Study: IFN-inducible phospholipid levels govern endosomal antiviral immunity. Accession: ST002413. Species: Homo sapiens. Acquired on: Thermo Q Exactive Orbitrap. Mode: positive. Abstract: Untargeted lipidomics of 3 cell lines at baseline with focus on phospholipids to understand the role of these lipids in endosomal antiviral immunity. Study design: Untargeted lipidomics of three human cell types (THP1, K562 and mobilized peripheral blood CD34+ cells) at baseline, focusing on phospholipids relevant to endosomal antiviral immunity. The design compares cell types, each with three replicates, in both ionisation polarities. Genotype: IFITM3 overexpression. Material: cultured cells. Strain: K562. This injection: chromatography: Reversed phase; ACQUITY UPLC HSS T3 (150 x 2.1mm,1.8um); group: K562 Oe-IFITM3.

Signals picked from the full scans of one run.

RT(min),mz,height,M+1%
13.64,234.2179,1.4e4,-
13.64,216.2074,1.2e4,-
13.64,421.2714,1.1e4,-
13.64,302.9053,9.4e3,-
13.64,221.0712,8.7e3,-
13.64,267.1494,6.4e3,-
13.64,196.9412,6.0e3,-
13.65,184.0736,5.8e4,-
13.65,132.1338,4.1e4,-
13.65,230.9166,1.6e4,-
13.65,162.1602,1.4e4,-
13.65,156.9485,1.1e4,-
13.65,164.9708,9.8e3,-
13.65,308.1762,9.6e3,-
13.65,439.2133,7.3e3,-
13.65,141.0913,7.3e3,-
13.65,262.0978,7.1e3,-
13.65,193.0022,6.9e3,-
13.65,160.1810,6.9e3,-
13.67,248.0821,1.6e4,-
13.67,200.9538,1.5e4,-
13.67,294.1604,1.2e4,-
13.67,178.9865,1.2e4,-
13.67,280.1632,9.1e3,-
13.67,191.0432,7.9e3,-
13.67,208.9347,7.8e3,-
13.68,191.0606,4.0e4,-
13.68,218.2230,3.6e4,-
13.68,220.9256,2.4e4,-
13.68,193.0589,1.7e4,-
13.68,332.8691,1.7e4,-
13.68,265.1228,1.3e4,-
13.68,156.9898,1.3e4,-
13.68,284.8797,1.2e4,-
13.68,237.1389,1.0e4,-
13.68,271.8898,8.6e3,-
13.68,340.0811,8.1e3,-
13.68,306.8612,7.6e3,-
13.68,273.1674,7.3e3,-
13.68,239.1371,7.1e3,-
13.68,171.0950,6.3e3,-
13.70,268.9153,2.3e4,-
13.70,205.0654,2.2e4,-
13.70,146.9805,2.2e4,-
13.70,242.9076,2.1e4,-
13.70,162.0089,2.0e4,-
13.70,189.0449,1.5e4,-
13.70,204.0450,1.3e4,-
13.70,164.0132,1.1e4,-
13.70,450.0188,9.0e3,-
13.70,222.9356,8.6e3,-
13.70,164.0070,8.5e3,-
13.70,276.9080,8.4e3,-
13.70,244.8708,8.3e3,-
13.70,298.8895,6.6e3,-
13.71,186.9122,9.4e4,-
13.71,226.9047,6.3e4,-
13.71,362.9855,1.5e4,-
13.71,529.9855,1.0e4,-
13.71,222.0918,7.7e3,-
13.71,308.9078,7.7e3,-
13.71,520.3328,7.6e3,-
13.71,173.1175,7.3e3,-
13.71,376.8587,6.1e3,-
13.71,332.9125,5.9e3,-
13.73,144.9824,4.3e4,-
13.73,428.0372,4.0e4,-
13.73,246.9334,1.2e4,-
13.73,264.8895,1.1e4,-
13.73,251.1546,9.2e3,-
13.73,438.8589,6.1e3,-
13.74,266.9668,4.9e4,-
13.74,508.0038,4.2e4,-
13.74,204.9228,3.0e4,-
13.74,266.8974,3.0e4,-
13.74,205.0763,2.3e4,-
13.74,232.0872,1.5e4,-
13.74,207.0745,1.1e4,-
13.74,484.9762,1.1e4,-
13.74,384.9675,8.5e3,-
13.74,444.0319,8.3e3,-
13.74,220.8967,8.1e3,-
13.74,425.1974,8.0e3,-
13.74,362.8667,7.8e3,-
13.74,366.8379,7.3e3,-
13.77,306.8709,3.6e4,-
13.77,328.8529,1.5e4,-
13.77,288.9487,1.3e4,-
13.77,202.8861,1.1e4,-
13.77,310.9307,9.2e3,-
13.77,304.8479,6.3e3,-
13.77,322.9931,3.7e4,-
13.77,300.8920,1.5e4,-
13.77,278.1656,1.2e4,-
13.77,348.0707,1.1e4,-
13.77,341.0037,9.7e3,-
13.77,242.8788,9.6e3,-
13.77,322.8451,8.1e3,-
13.77,326.8298,7.7e3,-
13.77,234.0855,7.4e3,-
